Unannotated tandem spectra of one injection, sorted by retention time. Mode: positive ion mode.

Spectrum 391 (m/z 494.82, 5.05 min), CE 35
# Peak m/z	Relative intensity
485.40	4.4
476.24	2.7
472.54	3.2
471.48	8.5
467.31	3.2
465.18	2.2
453.80	100.0
450.47	4.8
437.20	2.5
435.35	3.2
407.40	2.2
406.43	2.5
405.01	3.7
393.10	2.3
220.96	2.3

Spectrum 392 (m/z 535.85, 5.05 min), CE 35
# Peak m/z	Relative intensity
521.55	38.4
520.70	18.5
517.99	52.4
514.53	46.5
513.48	100.0
506.72	24.3
503.36	26.0
492.41	18.3
491.36	35.3
489.99	24.0
460.81	17.1
438.68	26.0
378.80	24.5
328.16	29.0
306.21	56.5
284.10	34.4
275.86	17.6
262.38	37.8
240.13	19.3
196.13	56.8
188.98	22.4
160.99	17.6

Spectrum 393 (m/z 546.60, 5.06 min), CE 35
# Peak m/z	Relative intensity
531.71	63.4
529.57	25.2
528.57	77.4
523.71	87.2
518.95	51.0
506.95	35.8
505.11	59.1
472.57	48.0
450.18	33.4
444.15	41.1
386.21	100.0
337.44	69.0
331.11	47.0
305.43	29.2
295.36	45.7
284.89	41.4
279.26	36.9
273.67	29.2
261.18	46.2
251.75	32.4
242.88	39.0
199.06	41.1

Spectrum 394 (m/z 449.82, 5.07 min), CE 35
# Peak m/z	Relative intensity
449.98	23.3
440.74	39.9
432.90	33.3
432.23	54.1
431.40	51.9
428.92	100.0
413.65	58.6
408.43	90.5
405.78	60.8
405.10	25.3
403.90	38.9
392.70	46.3
388.83	21.9
372.63	42.3
371.40	26.5
347.67	36.4
320.19	90.0
315.48	36.2
284.51	21.2
255.33	22.3
205.10	27.9
197.95	31.7

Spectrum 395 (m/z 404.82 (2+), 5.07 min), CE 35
# Peak m/z	Relative intensity
395.83	11.4
391.76	12.6
389.78	11.4
387.37	13.4
386.33	5.7
384.07	25.6
381.47	6.2
377.24	3.3
375.32	16.0
368.43	3.6
363.81	100.0
360.02	3.6
359.18	4.3
358.02	7.2
351.07	5.8
344.26	2.5
335.61	2.9
327.29	6.2
324.87	3.1
316.08	2.6
314.84	3.1
277.14	2.5

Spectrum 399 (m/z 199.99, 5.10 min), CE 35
# Peak m/z	Relative intensity
182.00	4.5
158.86	100.0

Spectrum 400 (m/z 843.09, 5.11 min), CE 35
# Peak m/z	Relative intensity
806.64	100.0
799.93	21.2

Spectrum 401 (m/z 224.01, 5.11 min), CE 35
# Peak m/z	Relative intensity
214.47	2.5
208.00	15.4
207.05	2.6
205.99	14.6
205.28	5.6
203.97	3.0
200.74	3.2
195.93	5.5
182.79	100.0
179.95	4.0
177.90	4.3

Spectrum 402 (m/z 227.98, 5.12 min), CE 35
# Peak m/z	Relative intensity
209.93	5.4
186.82	100.0
182.00	3.6

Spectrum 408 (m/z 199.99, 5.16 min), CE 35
# Peak m/z	Relative intensity
182.03	3.5
158.83	100.0

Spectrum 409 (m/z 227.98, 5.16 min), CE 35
# Peak m/z	Relative intensity
210.05	7.0
200.01	2.3
186.81	100.0
182.02	2.8

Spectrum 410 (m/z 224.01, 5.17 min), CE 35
# Peak m/z	Relative intensity
207.98	10.1
206.88	11.2
205.94	17.5
203.45	3.9
200.72	5.2
196.12	2.4
195.51	4.1
193.97	3.4
182.81	100.0
180.13	4.7
177.95	5.5
152.95	2.7

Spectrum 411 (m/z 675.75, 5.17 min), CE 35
# Peak m/z	Relative intensity
661.95	48.7
658.75	46.5
628.84	53.5
627.94	100.0
617.42	35.0
594.96	65.8

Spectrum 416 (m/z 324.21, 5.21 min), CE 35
# Peak m/z	Relative intensity
268.11	100.0
212.07	3.3

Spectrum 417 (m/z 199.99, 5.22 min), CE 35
# Peak m/z	Relative intensity
181.92	3.0
158.79	100.0

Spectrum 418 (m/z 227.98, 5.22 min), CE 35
# Peak m/z	Relative intensity
210.00	2.7
186.82	100.0
182.09	3.5

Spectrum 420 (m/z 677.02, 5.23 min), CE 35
# Peak m/z	Relative intensity
664.18	53.2
659.64	50.9
657.68	75.3
644.36	47.8
635.21	18.4
626.46	100.0
457.73	46.7
396.16	31.1

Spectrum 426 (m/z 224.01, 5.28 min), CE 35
# Peak m/z	Relative intensity
208.93	2.1
207.91	19.8
207.13	10.5
206.00	17.5
200.68	5.0
196.20	3.9
182.84	100.0
177.87	4.0
164.22	2.2
146.04	3.2

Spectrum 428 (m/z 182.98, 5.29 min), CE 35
# Peak m/z	Relative intensity
164.98	2.7
141.79	100.0

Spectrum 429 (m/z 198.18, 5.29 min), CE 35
# Peak m/z	Relative intensity
179.99	39.0
163.00	20.1
156.96	36.0
156.11	14.3
139.09	13.9
128.07	27.5
125.05	16.6
120.91	54.0
114.00	37.4
111.02	30.4
106.93	58.4
99.96	40.6
96.87	100.0
94.95	53.2
92.91	49.5
85.84	20.2
82.93	82.9
80.88	44.9
78.82	33.5
71.91	22.2
70.90	14.5
68.89	53.5

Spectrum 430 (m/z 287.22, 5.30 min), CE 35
# Peak m/z	Relative intensity
269.16	100.0
259.90	10.2
259.14	16.9
245.97	48.1
245.34	26.2
243.28	17.1
241.06	25.6
226.90	13.7
224.96	39.7
217.98	13.2
216.15	13.5
211.17	11.2
205.15	9.5
203.28	11.2
199.09	36.2
189.15	8.5
185.01	15.9
163.07	16.8
147.03	11.5
145.06	16.1
124.71	8.4
123.14	14.9

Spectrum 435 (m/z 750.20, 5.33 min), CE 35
# Peak m/z	Relative intensity
660.90	100.0

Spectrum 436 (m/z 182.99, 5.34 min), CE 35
# Peak m/z	Relative intensity
165.04	3.3
141.81	100.0

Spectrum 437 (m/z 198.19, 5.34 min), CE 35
# Peak m/z	Relative intensity
180.03	38.7
162.93	17.2
156.91	41.7
156.16	26.0
137.99	17.5
128.04	26.0
124.97	15.5
121.01	58.0
113.91	23.7
110.99	43.9
106.82	55.7
99.95	28.7
96.93	100.0
94.90	45.7
92.98	47.5
85.97	20.0
82.84	88.0
80.82	60.0
78.88	28.5
71.85	16.0
68.81	48.2
66.89	24.0

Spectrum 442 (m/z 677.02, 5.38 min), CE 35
# Peak m/z	Relative intensity
663.37	85.2
658.44	97.1
635.92	81.4
615.74	100.0

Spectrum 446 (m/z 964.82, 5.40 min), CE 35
# Peak m/z	Relative intensity
964.86	100.0

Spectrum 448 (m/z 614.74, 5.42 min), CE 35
# Peak m/z	Relative intensity
593.72	100.0
576.86	33.4
568.98	21.6
554.93	16.4
486.19	17.3
455.67	12.9
381.17	22.6
368.98	23.6
350.33	20.1
323.27	20.1
308.46	16.4
307.15	63.3
299.16	10.3
188.04	11.9

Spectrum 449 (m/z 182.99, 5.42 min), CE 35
# Peak m/z	Relative intensity
164.93	3.0
141.79	100.0

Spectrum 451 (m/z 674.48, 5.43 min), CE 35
# Peak m/z	Relative intensity
663.57	29.8
646.73	100.0
615.72	23.5
614.81	62.9
586.83	20.1

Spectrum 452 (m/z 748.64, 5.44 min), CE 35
# Peak m/z	Relative intensity
748.84	100.0
730.47	18.6
727.74	22.2
718.15	65.1
705.57	76.3
702.53	53.9
691.25	95.9

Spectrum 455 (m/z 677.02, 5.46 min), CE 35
# Peak m/z	Relative intensity
676.70	50.8
658.35	73.3
615.55	100.0
614.46	95.4

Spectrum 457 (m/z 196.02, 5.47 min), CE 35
# Peak m/z	Relative intensity
178.00	19.7
168.01	4.7
166.08	7.3
165.02	2.0
161.02	2.6
154.88	100.0
154.24	3.5
153.00	2.3
151.81	4.9
151.03	2.0
150.07	4.0
138.98	11.8
138.11	4.7
109.24	2.1
83.81	3.0

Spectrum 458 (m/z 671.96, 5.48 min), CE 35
# Peak m/z	Relative intensity
660.99	76.1
653.48	50.4
644.69	100.0
602.95	68.6
600.00	9.9
581.59	60.0
561.78	39.9

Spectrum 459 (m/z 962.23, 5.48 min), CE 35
# Peak m/z	Relative intensity
962.28	100.0
925.49	40.6

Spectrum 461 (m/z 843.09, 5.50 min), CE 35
# Peak m/z	Relative intensity
840.82	94.2
833.84	79.0
806.45	100.0
796.81	67.7
738.43	24.8

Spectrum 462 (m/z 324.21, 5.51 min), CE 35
# Peak m/z	Relative intensity
307.13	2.3
284.02	2.4
269.19	100.0
268.11	29.3
212.10	2.0

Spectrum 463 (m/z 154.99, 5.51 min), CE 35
# Peak m/z	Relative intensity
136.89	2.1
113.75	100.0

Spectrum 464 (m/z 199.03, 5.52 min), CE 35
# Peak m/z	Relative intensity
181.06	67.6
180.34	14.1
163.08	23.4
157.93	79.9
152.89	24.1
135.10	18.5
128.13	18.8
124.97	18.9
121.01	31.3
110.97	100.0
106.93	35.3
99.91	29.6
96.96	81.5
96.36	13.7
94.83	38.4
92.85	26.5
85.81	14.2
84.93	13.5
83.89	19.6
82.88	67.8
80.88	44.0
68.85	50.7

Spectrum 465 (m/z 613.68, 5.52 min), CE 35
# Peak m/z	Relative intensity
609.31	67.4
595.21	66.2
584.82	20.8
584.04	100.0
574.21	40.8
558.10	86.7
549.90	26.3
464.05	17.4
446.19	23.0
349.28	39.8
307.37	30.8
306.35	33.0
291.08	47.3

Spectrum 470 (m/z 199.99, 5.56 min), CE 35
# Peak m/z	Relative intensity
181.83	4.5
158.84	100.0

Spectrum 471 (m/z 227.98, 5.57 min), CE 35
# Peak m/z	Relative intensity
210.00	4.0
186.81	100.0

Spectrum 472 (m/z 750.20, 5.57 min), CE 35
# Peak m/z	Relative intensity
737.60	55.4
708.81	100.0
703.76	46.6

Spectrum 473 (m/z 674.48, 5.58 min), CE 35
# Peak m/z	Relative intensity
674.82	36.4
655.82	100.0
419.80	51.4

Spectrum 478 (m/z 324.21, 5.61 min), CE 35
# Peak m/z	Relative intensity
268.12	100.0
211.99	4.1

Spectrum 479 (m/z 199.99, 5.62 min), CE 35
# Peak m/z	Relative intensity
181.97	3.6
158.83	100.0

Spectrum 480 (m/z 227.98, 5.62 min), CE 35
# Peak m/z	Relative intensity
210.09	4.3
209.17	2.0
186.83	100.0

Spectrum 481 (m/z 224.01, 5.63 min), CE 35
# Peak m/z	Relative intensity
207.88	17.3
207.07	15.0
206.07	18.3
203.64	2.0
200.82	3.8
196.05	5.6
193.93	2.7
182.88	100.0
177.99	3.5
152.98	3.3
150.00	2.9

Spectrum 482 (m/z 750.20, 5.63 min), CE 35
# Peak m/z	Relative intensity
729.13	100.0
703.71	19.8
696.55	35.7

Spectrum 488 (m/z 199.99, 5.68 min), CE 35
# Peak m/z	Relative intensity
181.95	4.5
158.87	100.0

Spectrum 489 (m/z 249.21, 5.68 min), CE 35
# Peak m/z	Relative intensity
231.06	10.3
220.98	3.3
208.82	3.4
207.91	6.1
206.99	2.4
203.00	5.3
193.09	3.2
174.86	11.5
172.91	100.0
116.89	13.8
114.84	32.4
100.82	6.6

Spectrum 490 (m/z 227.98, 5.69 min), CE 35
# Peak m/z	Relative intensity
210.05	3.0
186.88	100.0

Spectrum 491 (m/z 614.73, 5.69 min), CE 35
# Peak m/z	Relative intensity
597.13	33.6
594.25	60.3
592.62	28.2
585.51	27.1
527.54	12.3
486.08	7.7
359.88	4.9
356.21	13.4
350.72	6.2
333.05	18.5
309.59	7.3
308.38	12.2
307.19	100.0
305.42	6.7
265.98	8.3
218.97	10.0

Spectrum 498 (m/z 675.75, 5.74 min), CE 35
# Peak m/z	Relative intensity
657.78	91.2
656.21	51.5
654.26	100.0
630.16	35.5
612.65	29.1
547.89	28.3

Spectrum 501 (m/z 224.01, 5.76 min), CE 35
# Peak m/z	Relative intensity
208.03	15.3
207.08	11.8
205.96	17.6
200.78	7.3
196.08	5.2
182.79	100.0
178.08	5.5
118.07	2.8

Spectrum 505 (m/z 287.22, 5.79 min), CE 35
# Peak m/z	Relative intensity
269.15	100.0
250.91	15.2
246.93	13.9
245.94	94.0
244.78	10.7
241.13	46.2
229.13	10.8
228.46	16.9
227.23	16.3
224.90	51.8
223.05	33.8
215.17	14.2
211.19	15.6
203.04	10.8
199.05	47.7
198.15	12.2
169.10	14.6
161.09	14.2
149.03	17.2
145.03	14.6
142.09	13.0
121.16	24.3

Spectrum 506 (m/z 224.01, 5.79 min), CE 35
# Peak m/z	Relative intensity
209.83	4.4
208.01	18.9
207.10	11.2
205.91	16.7
204.01	6.1
200.90	5.4
196.01	5.5
187.79	2.6
182.90	100.0
180.12	2.1
168.00	2.5
161.03	2.4
154.04	2.8

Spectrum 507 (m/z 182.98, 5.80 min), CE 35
# Peak m/z	Relative intensity
165.02	2.9
141.79	100.0

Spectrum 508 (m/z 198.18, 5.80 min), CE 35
# Peak m/z	Relative intensity
180.06	31.0
156.94	36.1
156.09	16.8
128.04	16.4
125.02	17.7
121.00	58.3
113.98	16.9
110.95	29.0
108.92	19.4
106.94	69.9
99.99	33.6
96.94	85.1
94.96	51.0
92.90	48.6
85.98	17.9
82.96	100.0
80.90	57.8
78.79	18.3
71.91	21.1
71.07	16.0
68.87	54.9
66.85	17.4

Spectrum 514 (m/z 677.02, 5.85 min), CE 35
# Peak m/z	Relative intensity
668.64	28.1
658.16	45.7
647.06	72.2
645.74	75.0
641.55	16.5
617.39	100.0
596.10	43.3
535.59	70.2

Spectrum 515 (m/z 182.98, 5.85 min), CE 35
# Peak m/z	Relative intensity
164.91	2.5
141.79	100.0

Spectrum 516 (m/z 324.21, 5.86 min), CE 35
# Peak m/z	Relative intensity
306.95	2.8
284.00	2.1
269.18	100.0
268.14	33.5
213.06	2.1
212.15	2.8

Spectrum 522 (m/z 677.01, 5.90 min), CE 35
# Peak m/z	Relative intensity
659.58	27.7
657.53	70.5
648.77	27.7
637.42	100.0
618.29	27.6
580.99	65.2
553.18	62.0
547.29	36.3

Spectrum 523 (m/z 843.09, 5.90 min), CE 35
# Peak m/z	Relative intensity
825.02	100.0

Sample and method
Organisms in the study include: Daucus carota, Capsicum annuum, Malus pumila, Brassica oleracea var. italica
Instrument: LTQ-FT (Thermo Fisher Scientific)
Run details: isolate: KDRI2022_SE62_KP014; tissue: fruit; organism: Cucurbita maxima
Title: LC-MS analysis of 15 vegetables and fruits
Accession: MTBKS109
